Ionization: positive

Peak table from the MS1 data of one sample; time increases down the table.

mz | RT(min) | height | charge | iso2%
137.961 | 13.52 | 1.4e1 | - | -
243.887 | 13.53 | 3.8e1 | - | -
113.965 | 13.54 | 3.5e1 | - | -
115.963 | 13.55 | 3.7e1 | - | -
101.071 | 13.55 | 2.4e1 | - | -
145.957 | 13.56 | 2.9e1 | - | -
541.197 | 13.57 | 1.3e1 | - | -
112.517 | 13.58 | 4.3e1 | - | -
158.964 | 13.58 | 2.9e1 | - | -
284.910 | 13.58 | 1.4e1 | - | -
337.283 | 13.60 | 2.4e1 | - | -
138.970 | 13.60 | 1.7e1 | - | -
447.256 | 13.61 | 5.0e1 | - | -
540.171 | 13.61 | 1.4e1 | - | -
241.889 | 13.61 | 2.2e1 | - | -
117.959 | 13.61 | 1.7e1 | - | -
101.509 | 13.61 | 1.3e1 | - | -
178.986 | 13.61 | 1.2e1 | - | -
186.976 | 13.63 | 4.8e1 | - | -
312.265 | 13.63 | 3.9e1 | - | -
466.262 | 13.63 | 2.3e1 | - | -
165.992 | 13.63 | 2.2e1 | - | -
156.985 | 13.63 | 1.5e1 | - | -
313.898 | 13.63 | 1.4e1 | - | -
438.402 | 13.63 | 1.4e1 | - | -
145.952 | 13.64 | 2.9e1 | - | -
113.963 | 13.64 | 2.6e1 | - | -
182.962 | 13.65 | 6.0e1 | - | -
536.175 | 13.65 | 1.5e1 | - | -
466.439 | 13.66 | 1.2e1 | - | -
115.967 | 13.67 | 3.1e1 | - | -
114.016 | 13.67 | 1.3e1 | - | -
284.912 | 13.67 | 1.9e1 | - | -
312.259 | 13.68 | 5.9e1 | - | -
448.257 | 13.68 | 2.1e1 | - | -
141.962 | 13.69 | 6.2e1 | - | -
183.971 | 13.69 | 1.7e1 | - | -
223.991 | 13.71 | 4.7e1 | - | -
243.884 | 13.72 | 4.1e1 | - | -
483.269 | 13.72 | 3.9e1 | - | -
113.968 | 13.72 | 2.3e1 | - | -
115.965 | 13.72 | 3.8e1 | - | -
580.206 | 13.72 | 1.5e1 | - | -
153.962 | 13.73 | 1.6e1 | - | -
143.959 | 13.74 | 6.7e1 | - | -
578.189 | 13.74 | 2.2e1 | - | -
447.249 | 13.75 | 6.1e1 | - | -
140.996 | 13.76 | 4.8e1 | - | -
113.015 | 13.76 | 3.6e1 | - | -
145.952 | 13.76 | 3.3e1 | - | -
243.889 | 13.78 | 4.5e1 | - | -
144.980 | 13.78 | 2.1e1 | - | -
562.532 | 13.78 | 1.5e1 | - | -
538.536 | 13.78 | 1.2e1 | - | -
377.324 | 13.78 | 1.1e1 | - | -
537.191 | 13.79 | 1.6e1 | - | -
125.967 | 13.79 | 1.5e1 | - | -
128.952 | 13.79 | 1.2e1 | - | -
639.131 | 13.79 | 1.2e1 | - | -
270.095 | 13.80 | 3.3e1 | - | -
165.985 | 13.81 | 2.8e1 | - | -
158.960 | 13.81 | 2.4e1 | - | -
466.263 | 13.81 | 1.9e1 | - | -
539.194 | 13.82 | 5.3e1 | - | -
145.956 | 13.82 | 3.3e1 | - | -
429.306 | 13.82 | 2.2e1 | - | -
487.365 | 13.82 | 1.5e1 | - | -
580.586 | 13.82 | 1.4e1 | - | -
101.509 | 13.83 | 1.7e1 | - | -
539.187 | 13.83 | 5.4e1 | - | -
137.967 | 13.83 | 2.0e1 | - | -
113.018 | 13.84 | 3.7e1 | - | -
385.297 | 13.84 | 1.8e1 | - | -
527.243 | 13.84 | 1.2e1 | - | -
707.487 | 13.85 | 1.3e1 | - | -
290.610 | 13.86 | 1.9e1 | - | -
143.963 | 13.87 | 6.2e1 | - | -
186.977 | 13.87 | 4.8e1 | - | -
578.190 | 13.87 | 2.5e1 | - | -
540.195 | 13.87 | 1.6e1 | - | -
447.257 | 13.88 | 5.4e1 | - | -
178.990 | 13.88 | 1.4e1 | - | -
223.988 | 13.89 | 5.5e1 | - | -
483.277 | 13.89 | 2.9e1 | - | -
270.096 | 13.89 | 2.6e1 | - | -
478.443 | 13.89 | 1.4e1 | - | -
312.261 | 13.90 | 5.3e1 | - | -
142.989 | 13.91 | 2.1e1 | - | -
443.337 | 13.91 | 2.0e1 | - | -
125.972 | 13.91 | 1.5e1 | - | -
138.976 | 13.92 | 2.2e1 | - | -
604.579 | 13.92 | 1.5e1 | - | -
537.185 | 13.94 | 1.7e1 | - | -
464.428 | 13.94 | 1.6e1 | - | -
143.959 | 13.94 | 6.7e1 | - | -
355.274 | 13.94 | 1.5e1 | - | -
620.601 | 13.94 | 1.2e1 | - | -
101.011 | 13.95 | 1.9e1 | - | -
580.580 | 13.95 | 1.2e1 | - | -
117.961 | 13.96 | 1.4e1 | - | -
447.256 | 13.98 | 5.4e1 | - | -
112.519 | 13.98 | 3.2e1 | - | -
115.966 | 13.98 | 2.9e1 | - | -
284.908 | 13.98 | 1.6e1 | - | -
128.956 | 13.98 | 1.5e1 | - | -
438.393 | 13.99 | 1.7e1 | - | -
140.993 | 14.00 | 5.0e1 | - | -
145.960 | 14.02 | 3.2e1 | - | -
440.428 | 14.02 | 1.2e1 | - | -
223.988 | 14.03 | 5.0e1 | - | -
531.381 | 14.03 | 2.9e1 | - | -
137.965 | 14.03 | 1.8e1 | - | -
140.997 | 14.04 | 4.7e1 | - | -
115.963 | 14.04 | 3.9e1 | - | -
590.557 | 14.04 | 1.7e1 | - | -
186.980 | 14.05 | 4.4e1 | - | -
100.011 | 14.05 | 2.4e1 | - | -
443.329 | 14.05 | 2.6e1 | - | -
138.975 | 14.05 | 1.9e1 | - | -
454.436 | 14.05 | 1.9e1 | - | -
465.264 | 14.06 | 2.4e1 | - | -
117.958 | 14.06 | 1.4e1 | - | -
114.017 | 14.06 | 1.2e1 | - | -
101.072 | 14.07 | 3.1e1 | - | -
113.963 | 14.07 | 2.0e1 | - | -
466.435 | 14.09 | 2.2e1 | - | -
101.011 | 14.09 | 1.8e1 | - | -
153.963 | 14.09 | 1.2e1 | - | -
241.887 | 14.10 | 3.2e1 | - | -
550.522 | 14.10 | 2.2e1 | - | -
158.960 | 14.10 | 1.7e1 | - | -
145.957 | 14.11 | 3.1e1 | - | -
399.314 | 14.12 | 2.6e1 | - | -
468.454 | 14.13 | 1.6e1 | - | -
223.990 | 14.14 | 4.7e1 | - | -
564.561 | 14.14 | 1.6e1 | - | -
154.967 | 14.15 | 2.1e1 | - | -
144.987 | 14.16 | 2.2e1 | - | -
566.554 | 14.16 | 1.8e1 | - | -
707.499 | 14.18 | 1.8e1 | - | -
536.524 | 14.18 | 1.7e1 | - | -
580.578 | 14.18 | 1.4e1 | - | -
377.317 | 14.18 | 1.2e1 | - | -
140.994 | 14.19 | 6.3e1 | - | -
100.012 | 14.19 | 2.8e1 | - | -
590.565 | 14.19 | 1.8e1 | - | -
548.507 | 14.21 | 1.5e1 | - | -
311.261 | 14.21 | 1.5e1 | - | -
568.587 | 14.21 | 1.7e1 | - | -
646.626 | 14.21 | 1.4e1 | - | -
158.962 | 14.22 | 2.1e1 | - | -
464.426 | 14.22 | 1.6e1 | - | -
115.964 | 14.23 | 3.1e1 | - | -
567.547 | 14.23 | 1.2e1 | - | -
110.016 | 14.24 | 2.5e1 | - | -
506.462 | 14.24 | 1.8e1 | - | -
494.469 | 14.26 | 2.0e1 | - | -
604.579 | 14.26 | 1.8e1 | - | -
588.524 | 14.27 | 1.7e1 | - | -
518.477 | 14.27 | 1.5e1 | - | -
117.964 | 14.27 | 1.4e1 | - | -
546.496 | 14.27 | 1.3e1 | - | -
186.980 | 14.28 | 4.5e1 | - | -
284.907 | 14.28 | 1.9e1 | - | -
158.961 | 14.28 | 1.8e1 | - | -
510.507 | 14.28 | 1.6e1 | - | -
223.989 | 14.29 | 5.7e1 | - | -
538.531 | 14.29 | 2.1e1 | - | -
101.011 | 14.29 | 1.4e1 | - | -
570.466 | 14.29 | 1.4e1 | - | -
531.381 | 14.30 | 2.1e1 | - | -
619.430 | 14.30 | 1.5e1 | - | -
554.580 | 14.30 | 1.5e1 | - | -
622.632 | 14.30 | 1.4e1 | - | -
466.425 | 14.31 | 2.7e1 | - | -
141.959 | 14.32 | 4.3e1 | - | -
113.015 | 14.32 | 4.0e1 | - | -
443.334 | 14.32 | 3.7e1 | - | -
145.955 | 14.32 | 3.6e1 | - | -
548.517 | 14.32 | 2.1e1 | - | -
142.996 | 14.32 | 1.4e1 | - | -
520.463 | 14.32 | 1.2e1 | - | -
243.887 | 14.33 | 5.3e1 | - | -
311.259 | 14.33 | 1.4e1 | - | -
596.617 | 14.33 | 1.4e1 | - | -
498.501 | 14.33 | 1.2e1 | - | -
594.582 | 14.34 | 2.5e1 | - | -
512.523 | 14.34 | 1.6e1 | - | -
256.911 | 14.34 | 1.4e1 | - | -
452.424 | 14.35 | 2.3e1 | - | -
438.399 | 14.35 | 1.7e1 | - | -
141.982 | 14.36 | 5.7e1 | - | -
560.510 | 14.36 | 1.9e1 | - | -
100.014 | 14.37 | 2.1e1 | - | -
413.267 | 14.37 | 1.2e1 | - | -
487.359 | 14.38 | 3.6e1 | - | -
112.517 | 14.38 | 3.5e1 | - | -
454.431 | 14.38 | 2.1e1 | - | -
158.965 | 14.38 | 1.5e1 | - | -
630.617 | 14.38 | 1.4e1 | - | -
478.434 | 14.39 | 2.0e1 | - | -
632.618 | 14.39 | 2.0e1 | - | -
495.466 | 14.39 | 1.2e1 | - | -
140.995 | 14.40 | 5.6e1 | - | -
562.527 | 14.40 | 2.0e1 | - | -
521.471 | 14.40 | 1.2e1 | - | -
143.958 | 14.41 | 7.0e1 | - | -
538.531 | 14.41 | 2.9e1 | - | -
466.443 | 14.41 | 2.8e1 | - | -
552.550 | 14.41 | 2.4e1 | - | -
186.980 | 14.42 | 4.5e1 | - | -
443.336 | 14.42 | 3.9e1 | - | -
154.967 | 14.42 | 2.5e1 | - | -
487.353 | 14.42 | 2.2e1 | - | -
578.562 | 14.42 | 2.1e1 | - | -
452.417 | 14.42 | 2.0e1 | - | -
636.634 | 14.42 | 1.6e1 | - | -
476.426 | 14.42 | 1.4e1 | - | -
110.016 | 14.43 | 2.3e1 | - | -
504.453 | 14.43 | 1.9e1 | - | -
532.488 | 14.43 | 1.9e1 | - | -
660.640 | 14.43 | 1.5e1 | - | -
646.639 | 14.43 | 1.4e1 | - | -
565.555 | 14.43 | 1.3e1 | - | -
101.506 | 14.44 | 1.5e1 | - | -
576.536 | 14.45 | 2.0e1 | - | -
493.452 | 14.45 | 1.4e1 | - | -
101.070 | 14.46 | 3.2e1 | - | -
480.450 | 14.46 | 2.6e1 | - | -
165.990 | 14.46 | 2.4e1 | - | -
241.886 | 14.46 | 2.2e1 | - | -
245.884 | 14.46 | 2.1e1 | - | -
574.512 | 14.46 | 1.3e1 | - | -
638.645 | 14.46 | 1.2e1 | - | -
510.500 | 14.47 | 2.2e1 | - | -
678.687 | 14.47 | 1.5e1 | - | -
137.963 | 14.48 | 1.9e1 | - | -
644.597 | 14.48 | 1.6e1 | - | -
572.521 | 14.48 | 1.3e1 | - | -
284.913 | 14.49 | 2.6e1 | - | -
522.502 | 14.49 | 1.9e1 | - | -
141.982 | 14.49 | 5.7e1 | - | -
480.456 | 14.49 | 3.8e1 | - | -
566.570 | 14.49 | 2.7e1 | - | -
154.966 | 14.49 | 2.1e1 | - | -
286.903 | 14.49 | 1.5e1 | - | -
438.400 | 14.49 | 1.3e1 | - | -
128.952 | 14.49 | 1.2e1 | - | -
518.465 | 14.50 | 2.2e1 | - | -
454.441 | 14.50 | 2.2e1 | - | -
142.989 | 14.50 | 2.1e1 | - | -
578.569 | 14.51 | 2.5e1 | - | -
137.969 | 14.51 | 2.4e1 | - | -
115.965 | 14.52 | 3.3e1 | - | -
606.591 | 14.52 | 2.4e1 | - | -
540.539 | 14.52 | 2.3e1 | - | -
464.423 | 14.52 | 1.7e1 | - | -
610.610 | 14.52 | 1.7e1 | - | -
478.443 | 14.54 | 2.5e1 | - | -
470.476 | 14.54 | 1.8e1 | - | -
588.546 | 14.54 | 1.6e1 | - | -
494.476 | 14.54 | 3.4e1 | - | -
575.541 | 14.54 | 1.4e1 | - | -
243.885 | 14.55 | 6.0e1 | 1 | -
510.507 | 14.55 | 2.3e1 | - | -
554.557 | 14.55 | 2.1e1 | - | -
454.432 | 14.55 | 2.0e1 | - | -
547.494 | 14.55 | 1.6e1 | - | -
604.572 | 14.56 | 2.0e1 | - | -
608.605 | 14.56 | 1.8e1 | - | -
245.878 | 14.57 | 3.2e1 | - | -
546.499 | 14.57 | 2.0e1 | - | -
622.620 | 14.57 | 1.6e1 | - | -
492.445 | 14.58 | 2.8e1 | - | -
481.465 | 14.58 | 1.5e1 | - | -
492.452 | 14.59 | 3.1e1 | - | -
522.504 | 14.59 | 2.9e1 | 1 | -
355.282 | 14.59 | 1.8e1 | - | -
145.954 | 14.60 | 4.0e1 | - | -
590.564 | 14.60 | 2.6e1 | 1 | -
578.571 | 14.60 | 2.4e1 | - | -
518.477 | 14.60 | 2.2e1 | - | -
553.556 | 14.60 | 1.8e1 | - | -
628.571 | 14.60 | 1.4e1 | - | -
482.470 | 14.60 | 2.9e1 | - | -
566.570 | 14.60 | 2.8e1 | - | -
616.584 | 14.60 | 2.0e1 | - | -
137.961 | 14.60 | 2.0e1 | - | -
256.264 | 14.61 | 4.7e1 | - | -
636.646 | 14.61 | 2.5e1 | - | -
158.966 | 14.61 | 1.7e1 | - | -
514.449 | 14.61 | 1.2e1 | - | -
508.489 | 14.62 | 3.3e1 | - | -
284.910 | 14.62 | 2.5e1 | - | -
526.529 | 14.62 | 2.1e1 | - | -
516.456 | 14.62 | 2.0e1 | - | -
241.884 | 14.62 | 1.9e1 | - | -
520.479 | 14.63 | 3.3e1 | - | -
142.992 | 14.63 | 2.4e1 | - | -
588.549 | 14.64 | 2.7e1 | - | -
544.480 | 14.64 | 2.0e1 | - | -
530.471 | 14.64 | 1.6e1 | - | -
483.475 | 14.64 | 1.5e1 | - | -
457.327 | 14.64 | 1.3e1 | - | -
538.539 | 14.65 | 3.0e1 | - | -
546.508 | 14.65 | 2.7e1 | - | -
560.510 | 14.65 | 1.8e1 | - | -
552.545 | 14.65 | 3.3e1 | - | -
618.587 | 14.65 | 2.8e1 | - | -
478.432 | 14.65 | 2.7e1 | - | -
452.415 | 14.65 | 1.9e1 | - | -
399.304 | 14.65 | 1.5e1 | - | -
313.907 | 14.65 | 1.3e1 | - | -
576.556 | 14.66 | 2.6e1 | - | -
642.611 | 14.66 | 1.6e1 | - | -
603.563 | 14.66 | 1.3e1 | - | -
496.486 | 14.67 | 4.1e1 | - | -
624.644 | 14.67 | 2.7e1 | - | -
566.551 | 14.67 | 2.4e1 | - | -
113.964 | 14.67 | 1.4e1 | - | -
507.465 | 14.67 | 1.4e1 | - | -
536.520 | 14.68 | 4.5e1 | - | -
659.303 | 14.68 | 4.3e1 | - | -
223.992 | 14.68 | 4.2e1 | - | -
480.454 | 14.68 | 3.6e1 | - | -
311.255 | 14.69 | 5.5e1 | - | -
540.536 | 14.69 | 3.4e1 | - | -
659.286 | 14.69 | 3.1e1 | - | -
448.259 | 14.69 | 2.8e1 | - | -
638.653 | 14.69 | 1.6e1 | - | -
271.090 | 14.69 | 1.5e1 | - | -
548.511 | 14.70 | 4.2e1 | - | -
270.093 | 14.70 | 3.4e1 | - | -
620.612 | 14.70 | 3.2e1 | - | -
492.458 | 14.70 | 3.2e1 | - | -
115.965 | 14.70 | 2.5e1 | - | -
454.449 | 14.70 | 2.4e1 | - | -
113.962 | 14.70 | 1.4e1 | - | -
286.906 | 14.70 | 1.2e1 | - | -
578.558 | 14.71 | 3.2e1 | - | -
592.582 | 14.71 | 2.9e1 | 1 | -
528.537 | 14.71 | 1.4e1 | - | -
686.661 | 14.71 | 1.3e1 | - | -
539.539 | 14.71 | 1.3e1 | - | -
355.287 | 14.71 | 1.2e1 | - | -
554.550 | 14.71 | 3.0e1 | - | -
614.573 | 14.71 | 1.8e1 | - | -
605.591 | 14.71 | 1.5e1 | - | -
534.510 | 14.72 | 3.7e1 | - | -
536.512 | 14.72 | 3.5e1 | - | -
466.432 | 14.72 | 3.0e1 | - | -
618.603 | 14.72 | 2.5e1 | - | -
662.673 | 14.72 | 1.9e1 | - | -
448.251 | 14.73 | 4.7e1 | - | -
506.247 | 14.73 | 4.5e1 | - | -
484.480 | 14.73 | 2.7e1 | - | -
507.477 | 14.73 | 2.1e1 | - | -
649.642 | 14.73 | 1.7e1 | - | -
550.533 | 14.74 | 3.9e1 | - | -
540.547 | 14.74 | 2.9e1 | - | -
144.977 | 14.74 | 2.0e1 | - | -
563.525 | 14.74 | 2.0e1 | - | -
549.512 | 14.74 | 1.7e1 | - | -
617.591 | 14.74 | 1.2e1 | - | -
466.266 | 14.75 | 4.4e1 | - | -
632.615 | 14.75 | 2.4e1 | - | -
156.993 | 14.75 | 1.2e1 | - | -
578.192 | 14.75 | 1.2e1 | - | -
186.979 | 14.76 | 3.6e1 | - | -
562.532 | 14.76 | 3.2e1 | - | -
556.571 | 14.76 | 2.1e1 | - | -
137.963 | 14.76 | 1.9e1 | - | -
506.468 | 14.76 | 4.5e1 | - | -
270.097 | 14.76 | 4.2e1 | - | -
521.490 | 14.76 | 1.9e1 | - | -
481.455 | 14.76 | 1.7e1 | - | -
141.983 | 14.77 | 4.4e1 | - | -
606.588 | 14.77 | 3.7e1 | - | -
646.626 | 14.77 | 2.4e1 | 1 | -
628.577 | 14.77 | 2.0e1 | - | -
664.667 | 14.77 | 1.9e1 | - | -
495.467 | 14.77 | 1.9e1 | - | -
594.599 | 14.78 | 4.2e1 | - | -
620.601 | 14.78 | 3.3e1 | - | -
630.600 | 14.78 | 2.5e1 | - | -
650.653 | 14.78 | 1.9e1 | - | -
290.613 | 14.78 | 1.6e1 | - | -
539.540 | 14.78 | 1.5e1 | - | -
623.631 | 14.78 | 1.2e1 | - | -
270.093 | 14.79 | 3.9e1 | - | -
186.984 | 14.79 | 3.8e1 | - | -
492.452 | 14.79 | 3.6e1 | - | -
604.582 | 14.79 | 3.4e1 | - | -
518.469 | 14.79 | 3.2e1 | - | -
527.226 | 14.79 | 2.4e1 | - | -
478.433 | 14.79 | 2.4e1 | - | -
183.965 | 14.79 | 1.8e1 | - | -
645.612 | 14.79 | 1.3e1 | - | -
448.260 | 14.80 | 4.4e1 | - | -
520.488 | 14.80 | 4.3e1 | - | -
